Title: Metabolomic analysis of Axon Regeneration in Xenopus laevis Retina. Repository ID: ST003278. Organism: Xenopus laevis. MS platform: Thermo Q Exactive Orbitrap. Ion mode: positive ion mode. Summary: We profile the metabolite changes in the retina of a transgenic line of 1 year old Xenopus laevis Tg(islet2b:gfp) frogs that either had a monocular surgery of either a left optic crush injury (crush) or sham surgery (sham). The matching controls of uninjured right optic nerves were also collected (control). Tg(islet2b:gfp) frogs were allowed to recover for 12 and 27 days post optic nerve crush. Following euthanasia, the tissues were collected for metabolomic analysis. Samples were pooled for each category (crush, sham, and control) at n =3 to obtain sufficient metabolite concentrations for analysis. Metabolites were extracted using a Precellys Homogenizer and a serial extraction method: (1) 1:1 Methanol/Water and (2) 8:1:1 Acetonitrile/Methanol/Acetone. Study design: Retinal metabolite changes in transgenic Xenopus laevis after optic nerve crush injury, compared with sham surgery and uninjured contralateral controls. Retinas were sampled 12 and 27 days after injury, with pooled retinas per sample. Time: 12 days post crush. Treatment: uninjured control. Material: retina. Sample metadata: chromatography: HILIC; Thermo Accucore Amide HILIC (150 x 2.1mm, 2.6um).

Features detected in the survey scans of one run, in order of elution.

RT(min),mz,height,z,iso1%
2.31,502.3727,3.2e5,-,-
2.31,411.1611,3.1e5,-,-
2.31,283.1747,3.1e5,-,-
2.31,633.2969,3.1e5,-,-
2.31,417.2082,3.1e5,-,-
2.31,174.1851,3.0e5,-,-
2.31,529.2706,3.0e5,-,-
2.31,210.1334,3.0e5,-,-
2.31,190.1072,3.0e5,-,-
2.31,214.2162,3.0e5,-,-
2.31,678.4778,2.9e5,-,-
2.31,340.3568,2.9e5,-,-
2.31,354.2842,2.9e5,-,-
2.31,376.3566,2.9e5,-,-
2.31,485.2443,2.9e5,-,-
2.31,124.0758,2.9e5,-,-
2.31,504.3368,2.8e5,-,-
2.31,443.3337,2.8e5,-,-
2.31,327.1334,2.8e5,-,-
2.31,830.5008,2.8e5,-,-
2.31,542.4251,2.8e5,-,-
2.31,226.9511,2.7e5,-,-
2.31,613.3395,2.7e5,-,-
2.31,634.4511,2.7e5,-,-
2.31,498.3992,2.6e5,-,-
2.31,477.3428,2.6e5,-,-
2.31,669.4171,2.6e5,-,-
2.31,364.3413,2.5e5,-,-
2.31,362.3046,2.5e5,-,-
2.31,617.3228,2.5e5,-,-
2.31,281.0792,2.5e5,-,-
2.31,114.0663,2.5e5,-,-
2.31,840.5662,2.5e5,-,-
2.35,416.2844,3.0e5,-,-
2.37,564.3579,1.1e6,1,30
2.37,433.2828,5.9e5,-,-
2.37,665.4651,4.5e5,-,-
2.37,362.2469,4.2e5,-,-
2.37,506.3234,3.7e5,1,34
2.37,460.3105,3.0e5,-,-
2.37,700.4194,2.8e5,-,-
2.37,516.3881,2.8e5,-,-
2.37,656.3927,2.7e5,-,-
2.37,536.3640,2.7e5,-,-
2.37,609.3874,2.2e5,-,-
2.37,658.5086,2.1e5,-,-
2.37,560.4142,2.0e5,-,-
2.37,460.2753,1.9e5,-,-
2.44,277.1136,2.0e6,1,26
2.44,576.4095,1.8e6,1,35
2.44,620.4358,1.8e6,1,26
2.44,212.1489,1.7e6,-,-
2.44,488.3572,1.7e6,1,31
2.44,79.9903,1.7e6,-,-
2.44,305.1564,1.6e6,-,-
2.44,326.3775,1.6e6,-,-
2.44,167.1541,1.6e6,-,-
2.44,520.3319,1.6e6,1,26
2.44,282.3150,1.5e6,1,19
2.44,139.1228,1.5e6,-,-
2.44,337.1457,1.5e6,-,-
2.44,240.1801,1.4e6,-,-
2.44,654.3968,1.4e6,1,27
2.44,610.3707,1.4e6,1,36
2.44,82.0531,1.3e6,-,-
2.44,196.2057,1.3e6,-,-
2.44,308.2426,1.2e6,1,15
2.44,388.3930,1.2e6,1,28
2.44,566.3445,1.2e6,1,39
2.44,328.2323,1.2e6,-,-
2.44,313.3206,1.2e6,-,-
2.44,664.4619,1.2e6,1,45
2.44,261.1304,1.2e6,-,-
2.44,429.3719,1.2e6,-,-
2.44,564.3579,1.1e6,1,22
2.44,182.1901,1.1e6,-,-
2.44,483.1646,1.1e6,1,28
2.44,522.3184,1.1e6,1,30
2.44,130.1590,1.0e6,-,-
2.44,271.2739,1.0e6,1,19
2.44,285.2896,9.9e5,-,-
2.44,318.2786,9.8e5,-,-
2.44,444.3311,9.7e5,1,24
2.44,349.1826,9.7e5,-,-
2.44,421.3165,9.4e5,1,26
2.44,698.4229,9.3e5,1,47
2.44,97.0400,9.2e5,-,-
2.44,273.1667,9.2e5,-,-
2.44,371.0916,9.2e5,1,28
2.44,132.1018,9.2e5,-,-
2.44,203.1752,9.1e5,-,-
2.44,111.0919,9.0e5,-,-
2.44,708.4880,8.5e5,1,50
2.44,91.0545,8.3e5,-,-
2.44,342.3360,8.2e5,1,23
2.44,608.3840,8.1e5,1,28
2.44,393.2086,8.0e5,1,19
2.44,97.0764,7.9e5,-,-
2.44,258.2787,7.7e5,-,-
2.44,387.0864,7.7e5,1,27
2.44,118.0864,7.6e5,-,-
2.44,90.0918,7.6e5,-,-
2.44,242.2838,7.6e5,-,-
2.44,270.3150,7.4e5,-,-
2.44,478.2922,7.4e5,-,-
2.44,114.1279,7.0e5,-,-
2.44,160.1330,6.8e5,-,-
2.44,557.1785,6.8e5,1,39
2.44,279.0836,6.7e5,-,-
2.44,372.2585,6.4e5,-,-
2.44,270.2787,6.4e5,-,-
2.44,119.0855,6.4e5,-,-
2.44,362.2471,6.2e5,1,35
2.44,195.1489,6.2e5,-,-
2.44,155.1443,6.1e5,-,-
2.44,414.3358,5.8e5,-,-
2.44,312.2890,5.7e5,-,-
2.44,742.4492,5.6e5,-,-
2.44,495.0896,5.5e5,1,35
2.44,652.4104,5.5e5,1,39
2.44,127.1230,5.4e5,-,-
2.44,409.1826,5.3e5,-,-
2.44,752.5143,5.3e5,1,37
2.44,342.2632,5.2e5,-,-
2.44,365.1566,5.2e5,-,-
2.44,493.3127,5.1e5,-,-
2.44,437.2348,5.1e5,-,-
2.44,148.0966,5.1e5,-,-
2.44,393.2852,5.1e5,-,-
2.44,368.3515,5.0e5,-,-
2.44,331.2084,5.0e5,-,-
2.44,696.4369,4.9e5,-,-
2.44,338.2602,4.8e5,-,-
2.44,453.2087,4.8e5,-,-
2.44,536.3642,4.7e5,-,-
2.44,405.0525,4.7e5,-,-
2.44,326.2530,4.6e5,-,-
2.44,119.1180,4.5e5,-,-
2.44,472.3626,4.4e5,-,-
2.44,193.1334,4.3e5,-,-
2.44,786.4755,4.2e5,-,-
2.44,400.3051,4.1e5,-,-
2.44,641.3651,3.9e5,-,-
2.44,597.3388,3.9e5,-,-
2.44,153.1384,3.9e5,-,-
2.44,482.4043,3.8e5,-,-
2.44,321.1303,3.8e5,-,-
2.44,394.3520,3.8e5,-,-
2.44,101.1077,3.8e5,-,-
2.44,322.2948,3.6e5,-,-
2.44,511.0847,3.6e5,-,-
2.44,340.3204,3.6e5,-,-
2.44,481.2612,3.6e5,1,36
2.44,207.0749,3.6e5,-,-
2.44,434.2660,3.5e5,-,-
2.44,224.1853,3.5e5,-,-
2.44,438.3781,3.5e5,-,-
2.44,334.2866,3.4e5,-,-
2.44,430.2431,3.4e5,-,-
2.44,526.4304,3.4e5,-,-
2.44,553.3128,3.3e5,-,-
2.44,158.1537,3.3e5,-,-
2.44,347.1300,3.2e5,-,-
2.44,336.2737,3.2e5,-,-
2.44,416.2846,3.2e5,-,-
2.44,454.3730,3.2e5,-,-
2.44,299.1208,3.2e5,-,-
2.44,468.3885,3.1e5,-,-
2.44,537.3387,3.1e5,-,-
2.44,590.4253,3.1e5,-,-
2.44,527.2736,3.1e5,-,-
2.44,424.3626,3.1e5,-,-
2.44,506.3238,3.1e5,-,-
2.44,571.3001,3.0e5,-,-
2.44,302.2837,3.0e5,-,-
2.44,229.2715,3.0e5,-,-
2.44,301.2925,3.0e5,-,-
2.44,541.2610,3.0e5,-,-
2.44,516.3886,2.9e5,-,-
2.44,336.3102,2.9e5,-,-
2.44,719.3521,2.9e5,-,-
2.44,685.3914,2.9e5,-,-
2.44,570.4566,2.8e5,-,-
2.44,550.3501,2.8e5,-,-
2.44,512.4147,2.8e5,-,-
2.44,581.3652,2.8e5,-,-
2.44,173.0783,2.8e5,-,-
2.44,497.2349,2.7e5,-,-
2.44,462.3488,2.7e5,-,-
2.44,129.1386,2.6e5,-,-
2.44,449.2865,2.6e5,-,-
2.44,796.5402,2.6e5,1,56
2.44,542.4254,2.6e5,-,-
2.44,602.2362,2.6e5,-,-
2.44,631.2999,2.6e5,-,-
2.44,615.3259,2.6e5,-,-
2.44,280.1903,2.6e5,-,-
2.44,546.3990,2.5e5,-,-
2.44,428.3363,2.5e5,-,-
2.44,286.3099,2.5e5,-,-
2.44,272.2942,2.5e5,-,-
2.44,391.1928,2.5e5,-,-
2.44,375.3444,2.5e5,-,-
2.44,480.2890,2.5e5,-,-
2.44,380.3362,2.5e5,-,-
2.44,587.2738,2.4e5,-,-
2.44,462.2971,2.4e5,-,-
2.44,106.0865,2.4e5,-,-
2.44,474.2911,2.4e5,-,-
2.44,174.1487,2.3e5,-,-
2.44,403.1928,2.3e5,-,-
2.44,625.3912,2.3e5,-,-
2.44,525.2873,2.3e5,-,-
2.44,146.9802,2.3e5,-,-
2.44,444.3081,2.3e5,-,-
2.44,336.2428,2.3e5,-,-
2.44,104.1050,2.2e5,-,-
2.44,479.0947,2.2e5,-,-
2.44,200.2370,2.2e5,-,-
2.44,543.2475,2.2e5,-,-
2.44,483.2476,2.2e5,-,-
2.44,350.1660,2.2e5,-,-
2.44,283.1746,2.1e5,-,-
2.44,177.0656,2.1e5,-,-
2.44,410.3469,2.1e5,-,-
2.44,330.2266,2.1e5,-,-
2.44,396.3309,2.1e5,-,-
2.44,740.4625,2.1e5,-,-
2.44,675.3262,2.0e5,-,-
2.44,114.0664,2.0e5,-,-
2.44,830.5020,2.0e5,-,-
2.44,193.1810,2.0e5,-,-
2.44,498.3993,2.0e5,-,-
2.44,378.1974,2.0e5,-,-
2.44,449.3478,2.0e5,-,-
2.44,440.3574,1.9e5,-,-
2.44,484.3833,1.9e5,-,-
2.44,443.3337,1.9e5,-,-
2.44,219.0947,1.9e5,-,-
2.44,420.3311,1.9e5,-,-
2.44,614.4824,1.9e5,-,-
2.44,254.2837,1.8e5,-,-
2.44,556.4411,1.8e5,-,-
2.44,460.2755,1.8e5,-,-
2.44,276.2684,1.8e5,-,-
2.44,144.1382,1.8e5,-,-
2.54,212.1490,2.0e6,-,-
2.54,432.2797,1.8e6,-,-
2.54,326.3777,1.8e6,1,25
2.54,203.1753,1.8e6,-,-
2.54,139.1229,1.7e6,-,-
2.54,198.0976,1.6e6,-,-
2.54,155.1444,1.6e6,-,-
2.54,336.2368,1.6e6,-,-
2.54,220.0901,1.6e6,-,-
2.54,576.4099,1.5e6,-,-
2.54,342.3362,1.5e6,-,-
2.54,532.3837,1.5e6,1,29
2.54,118.0865,1.5e6,-,-
2.54,313.3208,1.4e6,1,18
2.54,160.1331,1.4e6,-,-
2.54,314.3049,1.4e6,1,23
2.54,111.0919,1.4e6,-,-
2.54,116.1072,1.3e6,-,-
2.54,318.2788,1.3e6,-,-
2.54,620.4359,1.3e6,1,33
2.54,374.3411,1.3e6,1,34
2.54,130.1591,1.3e6,-,-
2.54,349.1827,1.2e6,1,18
2.54,190.0861,1.2e6,-,-
2.54,301.0749,1.1e6,-,-
2.54,270.2789,1.1e6,-,-
2.54,144.9821,1.1e6,-,-
2.54,414.3360,1.1e6,1,25
2.54,119.1181,1.1e6,-,-
2.54,388.3932,1.0e6,1,32
2.54,127.1231,1.0e6,-,-
2.54,277.0774,1.0e6,1,25
2.54,312.2892,1.0e6,-,-
2.54,340.3933,1.0e6,1,27
2.54,371.0917,1.0e6,1,18
2.54,242.2839,9.8e5,-,-
2.54,239.1486,9.7e5,-,-
2.54,610.3709,9.7e5,1,29
2.54,566.3447,9.6e5,1,31
2.54,268.2115,9.6e5,-,-
2.54,114.1279,9.6e5,-,-
2.54,196.2058,9.4e5,-,-
2.54,654.3970,9.3e5,-,-
2.54,393.2088,9.3e5,-,-
2.54,91.0546,9.3e5,-,-
2.54,365.1568,9.0e5,-,-
2.54,522.3186,8.2e5,-,-
2.54,195.1490,8.2e5,-,-
2.54,664.4622,7.9e5,-,-
2.54,366.2916,7.8e5,-,-
2.54,444.3313,7.7e5,1,34
2.54,359.2220,7.6e5,-,-
2.54,331.2085,7.5e5,-,-
2.54,321.1306,7.4e5,-,-
2.54,244.1905,7.3e5,-,-
2.54,368.3517,7.3e5,-,-
2.54,328.2325,7.1e5,-,-
2.54,296.2943,7.0e5,-,-
2.54,495.0898,7.0e5,-,-
2.54,340.3206,6.8e5,1,23
2.54,296.2428,6.8e5,-,-
2.54,409.1829,6.7e5,-,-
2.54,708.4883,6.5e5,1,38
2.54,153.1385,6.5e5,-,-
2.54,553.3131,6.3e5,-,-
2.54,277.1047,6.3e5,-,-
2.54,129.1387,6.2e5,-,-
2.54,698.4231,6.1e5,1,42
2.54,278.0670,6.0e5,-,-
2.54,90.9772,6.0e5,-,-
2.54,564.3582,6.0e5,1,32
2.54,393.2854,6.0e5,-,-
2.54,179.0636,5.9e5,-,-
2.54,421.3166,5.9e5,-,-
2.54,453.2090,5.8e5,-,-
2.54,338.2603,5.8e5,-,-
2.54,330.3150,5.5e5,-,-
2.54,437.2351,5.5e5,-,-
2.54,101.1077,5.5e5,-,-
2.54,215.1252,5.5e5,-,-
2.54,597.3390,5.3e5,1,32
2.54,188.1644,5.3e5,-,-
2.54,119.0856,5.3e5,-,-
2.54,121.9746,4.9e5,-,-
2.54,631.3004,4.9e5,-,-
2.54,493.3127,4.9e5,-,-
2.54,202.1800,4.8e5,-,-
2.54,362.2472,4.8e5,-,-
2.54,405.0527,4.8e5,-,-
2.54,316.3208,4.7e5,-,-
2.54,158.1539,4.7e5,-,-
2.54,587.2739,4.6e5,-,-
2.54,230.2476,4.5e5,-,-
2.54,537.3390,4.5e5,-,-
2.54,146.9802,4.5e5,-,-
2.54,132.0032,4.4e5,-,-
2.54,527.2738,4.4e5,-,-
2.54,497.2350,4.4e5,-,-
2.54,173.0784,4.4e5,-,-
2.54,193.1812,4.3e5,-,-
2.54,150.1277,4.2e5,-,-
2.54,685.3914,4.1e5,-,-
2.54,394.3522,4.1e5,-,-
2.54,174.1488,3.9e5,-,-
2.54,228.2320,3.9e5,-,-
2.54,106.0655,3.8e5,-,-
2.54,511.0848,3.7e5,1,45
2.54,449.2865,3.7e5,-,-
2.54,71.0821,3.7e5,-,-
2.54,313.1981,3.7e5,-,-
2.54,434.2664,3.6e5,-,-
2.54,328.3204,3.6e5,-,-
2.54,206.1022,3.5e5,-,-
2.54,675.3260,3.5e5,-,-
2.54,139.0502,3.5e5,-,-
2.54,177.0657,3.4e5,-,-
2.54,272.2943,3.4e5,-,-
2.54,122.0966,3.3e5,-,-
2.54,483.2478,3.3e5,-,-
2.54,347.1302,3.2e5,-,-
2.54,438.3782,3.2e5,-,-
2.54,108.0811,3.2e5,-,-
2.54,91.0537,3.2e5,-,-
2.54,509.2870,3.2e5,-,-
2.54,94.0656,3.2e5,-,-
2.54,481.2612,3.2e5,-,-
2.54,299.1211,3.1e5,-,-
2.54,526.4305,3.1e5,-,-
2.54,254.2840,3.1e5,-,-
2.54,380.3364,3.1e5,-,-
2.54,144.1382,3.1e5,-,-
2.54,696.4368,3.0e5,-,-
2.54,512.4152,3.0e5,-,-
2.54,99.0558,3.0e5,-,-
2.54,174.1851,3.0e5,-,-
2.54,571.3004,3.0e5,-,-
2.54,786.4755,3.0e5,-,-
2.54,172.1694,2.9e5,-,-
2.54,458.1443,2.9e5,-,-
2.54,430.3754,2.9e5,-,-
2.54,81.9884,2.9e5,-,-
2.54,543.2479,2.9e5,-,-
2.54,155.1541,2.8e5,-,-
2.54,424.3626,2.7e5,-,-
2.54,403.1929,2.7e5,-,-
2.54,136.0618,2.7e5,-,-
2.54,581.3651,2.7e5,-,-
2.54,327.1335,2.6e5,-,-
2.54,615.3260,2.6e5,-,-
2.54,656.3936,2.5e5,-,-
2.54,283.1748,2.5e5,-,-
2.54,708.5107,2.4e5,-,-
2.54,340.2575,2.4e5,-,-
2.54,340.3570,2.4e5,-,-
